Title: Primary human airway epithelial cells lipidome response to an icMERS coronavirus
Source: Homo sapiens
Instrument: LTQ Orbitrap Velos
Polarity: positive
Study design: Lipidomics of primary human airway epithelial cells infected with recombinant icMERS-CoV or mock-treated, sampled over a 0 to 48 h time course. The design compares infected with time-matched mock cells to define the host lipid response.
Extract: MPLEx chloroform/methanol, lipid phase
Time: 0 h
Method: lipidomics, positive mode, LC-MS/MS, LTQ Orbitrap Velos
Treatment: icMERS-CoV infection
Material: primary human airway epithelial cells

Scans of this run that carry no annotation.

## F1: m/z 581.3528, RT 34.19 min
{"masses": [269.171,283.287,297.055,298.293,323.080,325.232,329.140,345.295,365.200,375.227,387.404,423.381,439.746,443.427,451.397,461.363,493.124,517.538,519.434,520.551,521.450,522.604,523.464,525.238,526.203,535.464,537.444,539.377,545.410,546.482,549.558,553.475,562.711,563.582,564.478,565.280], "heights": [3,3,3,3,2,2,2,2,2,2,3,2,4,3,2,3,4,3,4,3,12,3,7,13,4,6,4,2,9,4,2,2,17,100,15,2]}

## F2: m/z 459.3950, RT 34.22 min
{"masses": [123.032,175.090,193.044,207.066,221.102,237.236,269.134,283.214,318.303,319.251,321.279,333.355,339.255,340.360,341.250,357.335,358.693,361.332,371.263,381.310,391.341,398.355,399.397,400.276,401.309,403.326,413.330,415.320,417.357,423.430,424.407,431.460,440.727,441.332,442.260,450.475], "heights": [6,15,4,6,5,6,4,5,5,7,5,6,11,4,5,7,5,9,7,7,5,5,17,5,22,58,17,11,6,10,8,7,6,100,42,6]}

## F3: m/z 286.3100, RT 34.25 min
{"masses": [72.021,83.058,110.111,117.024,135.079,139.139,139.990,154.172,155.185,156.093,159.066,177.177,183.933,187.221,189.058,208.218,223.141,226.124,228.170,229.279,230.282,241.211,242.229,250.210,251.276,266.114,268.321,269.220,270.256], "heights": [2,1,1,2,1,1,1,2,3,2,1,4,1,3,2,2,1,8,3,2,8,2,2,2,5,1,100,32,2]}

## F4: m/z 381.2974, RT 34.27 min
{"masses": [111.089,139.100,177.208,179.184,193.123,195.118,209.168,213.113,215.155,227.179,241.200,251.136,253.254,257.220,261.325,265.286,268.306,269.318,277.267,281.240,282.338,303.339,305.283,306.371,307.300,319.330,321.294,322.689,323.346,325.283,335.301,338.419,353.385,362.337,363.330,364.225], "heights": [3,2,3,2,3,4,3,3,2,2,5,3,6,4,2,4,3,6,3,3,6,4,6,5,8,9,17,5,21,11,12,4,6,3,100,9]}

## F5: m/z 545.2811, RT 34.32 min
{"masses": [142.900,288.248,307.054,337.307,339.311,349.219,355.208,405.434,425.318,427.359,433.336,441.346,457.325,467.506,469.360,471.439,483.457,485.384,486.386,487.389,488.287,489.329,500.741,501.449,502.409,503.872,509.449,510.394,513.461,515.291,517.417,522.977,526.662,527.407,528.327,537.555], "heights": [14,3,3,4,6,3,3,3,10,4,4,4,5,4,4,3,8,16,7,15,7,23,3,4,3,5,6,7,4,4,3,3,16,100,35,5]}

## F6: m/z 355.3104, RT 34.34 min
{"masses": [109.121,131.077,137.054,149.155,155.194,177.222,215.155,225.213,233.163,235.239,239.168,242.305,251.131,253.246,255.247,257.300,263.297,267.101,268.134,271.273,277.240,281.315,295.207,296.323,297.191,299.192,300.316,310.312,319.302,323.290,324.334,325.103,326.367,327.388,337.255,338.209], "heights": [2,2,3,3,3,3,3,3,19,3,3,4,3,20,5,2,2,14,3,13,3,8,15,10,10,37,2,7,6,3,3,2,4,24,100,18]}

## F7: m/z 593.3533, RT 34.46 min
{"masses": [184.062,307.302,308.267,309.245,311.138,337.233,353.300,419.506,421.387,445.267,455.407,459.217,461.375,463.489,471.163,473.493,481.519,497.517,501.347,505.421,507.356,508.390,517.688,519.368,533.459,535.445,537.327,547.539,557.464,570.915,574.494,575.486,576.519,577.314,584.778,585.603], "heights": [5,19,35,52,5,5,5,5,6,6,12,5,4,5,6,7,4,5,4,6,5,9,6,5,19,17,10,6,12,6,10,100,17,6,24,7]}

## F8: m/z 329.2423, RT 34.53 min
{"masses": [129.149,139.126,175.114,177.155,183.169,185.194,189.146,197.245,203.224,207.165,209.113,209.839,211.105,217.216,219.236,233.264,239.141,241.246,245.267,251.062,253.129,255.216,256.241,257.074,271.289,273.196,283.339,287.280,293.306,298.361,299.339,300.323,301.341,311.213,312.292,312.939], "heights": [3,4,10,3,5,4,3,9,4,7,100,4,4,4,8,5,6,4,3,21,33,28,2,3,2,14,9,7,5,8,29,4,5,67,35,5]}

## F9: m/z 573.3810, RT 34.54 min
{"masses": [239.147,265.042,267.070,271.329,286.179,287.267,289.004,297.271,359.281,406.266,426.317,433.158,435.326,437.352,439.228,445.326,455.365,463.382,475.413,480.769,485.250,488.243,495.388,499.350,511.443,513.454,515.448,517.384,527.423,529.402,531.156,537.408,538.476,554.451,555.469,556.415], "heights": [6,5,5,13,4,8,5,4,5,5,5,5,7,5,5,7,6,5,5,5,6,11,5,10,4,9,21,7,7,5,4,9,4,22,100,11]}

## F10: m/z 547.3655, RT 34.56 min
{"masses": [221.260,270.309,298.318,309.226,339.335,348.423,354.342,406.311,414.694,427.379,430.209,443.245,444.339,446.386,447.406,461.472,463.191,487.475,488.457,489.450,490.408,492.383,500.872,502.516,503.560,505.463,506.379,511.651,512.656,513.445,520.813,529.559,530.476,531.520,532.334,540.117], "heights": [5,63,3,4,5,4,4,6,3,3,4,13,10,7,4,11,15,4,12,28,11,7,9,9,4,3,3,5,9,52,4,17,100,57,5,4]}

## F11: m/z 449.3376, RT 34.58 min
{"masses": [105.120,109.130,123.030,165.091,181.137,193.215,237.244,255.134,269.296,306.303,315.209,327.289,329.247,345.221,347.400,361.279,365.119,371.311,373.363,375.409,377.367,385.384,389.322,391.412,393.234,403.336,405.429,407.417,408.241,413.474,417.361,430.271,431.381,432.316,433.246,444.021], "heights": [4,4,3,5,10,4,3,8,4,3,5,3,8,5,4,4,4,6,6,6,3,4,20,30,38,6,5,4,5,16,4,9,100,17,5,4]}

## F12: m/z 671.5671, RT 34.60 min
{"masses": [228.263,271.327,286.284,359.062,365.266,384.319,387.336,414.363,415.385,427.238,437.514,443.416,444.497,509.501,531.382,539.603,549.312,551.550,560.479,573.626,587.196,594.970,595.583,597.413,611.451,613.467,614.314,615.418,623.556,628.219,629.605,635.533,636.533,653.516,654.393,671.563], "heights": [7,5,95,5,5,4,6,6,4,4,7,7,100,5,4,7,7,22,6,62,4,10,92,4,14,29,5,13,5,6,5,9,9,74,34,71]}

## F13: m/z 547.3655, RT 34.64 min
{"masses": [221.252,295.262,309.143,321.252,325.243,339.173,341.190,347.273,355.304,375.401,409.328,425.427,427.370,429.277,435.249,443.397,445.402,446.784,453.287,459.374,461.789,462.691,469.368,471.456,485.440,487.401,488.531,489.476,491.414,504.289,511.510,512.525,519.448,528.652,529.486,530.443], "heights": [5,6,7,5,5,4,5,4,4,5,4,8,7,6,5,10,10,8,4,5,7,5,5,8,4,20,9,18,7,4,18,5,7,13,100,74]}

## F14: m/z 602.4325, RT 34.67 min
{"masses": [180.992,297.268,299.254,300.110,334.109,399.297,414.384,434.254,448.418,461.457,472.322,481.922,482.556,487.435,489.380,497.461,508.403,515.299,517.355,522.628,526.169,533.470,539.506,542.478,543.599,544.493,557.623,566.439,567.374,571.683,583.781,584.590,585.502,586.254,591.693,593.505], "heights": [5,5,40,4,10,8,6,5,4,4,4,5,5,5,4,9,12,78,12,6,7,5,6,9,13,26,10,10,11,5,17,77,100,5,5,20]}

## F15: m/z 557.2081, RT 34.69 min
{"masses": [183.143,207.154,270.268,271.210,299.257,300.040,311.327,340.051,371.300,372.207,395.429,407.416,438.475,439.442,445.433,446.384,472.317,483.323,494.666,496.448,497.365,498.511,499.461,500.426,512.517,513.309,515.586,521.278,522.496,525.467,534.658,538.526,539.685,540.328,541.132,549.028], "heights": [13,3,6,3,9,2,2,9,6,2,2,2,2,1,2,7,6,4,2,2,3,2,8,2,2,2,2,3,2,2,1,21,73,100,3,1]}

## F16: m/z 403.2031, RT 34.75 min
{"masses": [118.055,160.114,255.137,283.319,284.281,286.277,291.051,329.238,343.333,347.112,347.796,366.335,367.316,384.366,385.321,386.256], "heights": [2,1,2,4,1,7,4,7,2,100,4,4,3,13,16,3]}

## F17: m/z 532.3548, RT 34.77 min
{"masses": [159.080,232.090,233.126,234.074,291.847,311.240,336.325,349.171,351.408,371.183,382.886,386.251,391.388,392.336,411.455,412.393,444.416,447.075,454.350,458.324,459.285,468.857,469.510,472.247,473.375,474.344,475.357,476.338,486.421,496.393,497.424,502.122,511.696,514.312,515.328,524.006], "heights": [5,100,9,6,5,6,4,5,4,3,5,5,18,6,4,8,4,27,3,3,4,5,4,7,21,20,15,40,7,5,14,5,4,70,52,9]}

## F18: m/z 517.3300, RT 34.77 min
{"masses": [347.140,348.143,349.146,403.202,404.206,405.209,443.262,460.269,461.272,517.334], "heights": [1,7,6,9,58,96,1,26,100,28]}

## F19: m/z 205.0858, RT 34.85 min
{"masses": [116.986,121.101,135.117,148.127,149.133,163.112,169.807,170.811,175.113,177.129], "heights": [31,67,100,43,89,88,37,36,37,51]}

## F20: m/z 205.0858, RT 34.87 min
{"masses": [87.087,131.126,134.933,145.121,146.905,149.004,187.119,188.073,201.043], "heights": [4,6,16,30,18,64,100,19,3]}

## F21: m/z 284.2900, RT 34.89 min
{"masses": [107.111,116.150,124.162,136.094,138.132,141.173,151.136,156.173,157.155,158.192,164.066,166.094,168.216,172.187,178.176,181.980,185.166,199.091,200.047,206.183,209.062,212.230,223.002,224.157,225.205,226.064,227.151,228.181,238.264,239.113,240.181,242.115,248.280,255.115,266.175,267.181], "heights": [3,7,7,2,3,4,4,8,3,2,5,3,4,3,3,4,3,2,2,4,3,4,4,54,5,4,4,7,7,3,6,10,20,4,100,57]}

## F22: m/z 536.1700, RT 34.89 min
{"masses": [117.070,147.065,149.045,167.055,221.084,223.063,225.042,239.094,281.051,297.082,299.061,326.964,341.017,344.976,355.071,359.028,415.036,503.107], "heights": [5,1,41,13,8,9,3,6,55,3,100,3,8,12,2,17,55,10]}

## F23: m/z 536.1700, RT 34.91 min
{"masses": [281.052,299.026,415.239,416.354,503.158,517.534,519.136,519.953], "heights": [23,1,2,1,39,2,100,4]}

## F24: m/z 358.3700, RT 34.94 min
{"masses": [88.080,99.109,150.143,164.174,192.195,193.236,200.100,201.155,211.080,215.249,225.157,232.245,233.176,237.092,246.246,269.275,270.283,273.135,281.322,284.299,296.347,297.331,298.274,299.216,300.189,303.134,305.207,312.345,313.211,317.673,322.286,323.266,326.301,339.257,340.320,341.325], "heights": [7,4,5,4,3,4,5,11,8,12,5,9,6,4,12,4,7,5,4,8,12,9,12,7,5,4,5,13,8,7,5,22,5,13,100,85]}

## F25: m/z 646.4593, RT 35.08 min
{"masses": [132.095,270.281,308.279,313.048,334.169,364.321,380.374,442.259,489.157,496.213,503.403,505.549,514.335,527.348,530.464,534.515,542.564,546.350,559.441,561.403,562.381,570.480,573.362,576.171,583.658,584.615,586.392,588.357,590.382,600.399,602.210,603.402,610.503,611.429,628.547,629.611], "heights": [8,41,20,10,8,9,10,8,10,10,8,18,10,13,9,17,9,11,19,18,13,10,8,11,10,8,25,18,9,12,9,20,24,26,100,92]}

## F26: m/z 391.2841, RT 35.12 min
{"masses": [71.086,113.105,149.043,166.978,259.763,260.978,279.130,279.981,373.335], "heights": [13,34,99,24,2,19,100,3,1]}

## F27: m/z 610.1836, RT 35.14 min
{"masses": [147.065,149.045,167.055,221.084,225.042,239.095,266.999,281.051,285.009,299.061,344.976,355.070,359.028,373.080,400.984,415.036,418.995,489.055], "heights": [1,16,5,23,2,17,3,11,27,22,4,100,1,2,11,10,7,2]}

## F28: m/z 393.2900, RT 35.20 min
{"masses": [71.078,113.066,114.124,115.141,123.098,137.084,148.971,149.955,150.972,155.060,165.066,167.015,168.019,169.118,233.170,239.224,249.232,261.139,262.107,263.193,279.120,280.159,281.125,282.080,305.219,319.386,333.248,335.337,337.128,347.353,349.275,351.361,357.384,365.312,375.278,376.332], "heights": [15,29,17,6,4,3,66,66,41,6,4,12,15,9,2,5,4,11,11,18,20,69,100,3,3,3,18,37,5,5,3,11,8,2,64,13]}

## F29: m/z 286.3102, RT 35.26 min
{"masses": [62.021,127.098,154.099,155.081,156.023,177.102,201.925,210.215,211.112,214.202,223.276,225.125,226.150,228.183,239.771,250.089,251.134,254.225,258.243,268.240,269.185,270.149], "heights": [1,1,3,2,2,2,1,1,2,2,1,3,5,3,2,3,2,2,1,100,29,2]}

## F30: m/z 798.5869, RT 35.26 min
{"masses": [95.927,107.030,107.033,146.980,162.955,184.073,207.998,228.058,313.262,327.354,332.925,448.218,456.363,487.662,507.612,515.884,591.526,591.900,607.324,672.988], "heights": [4,4,4,5,11,100,32,5,5,5,6,5,5,4,5,5,6,5,4,5]}
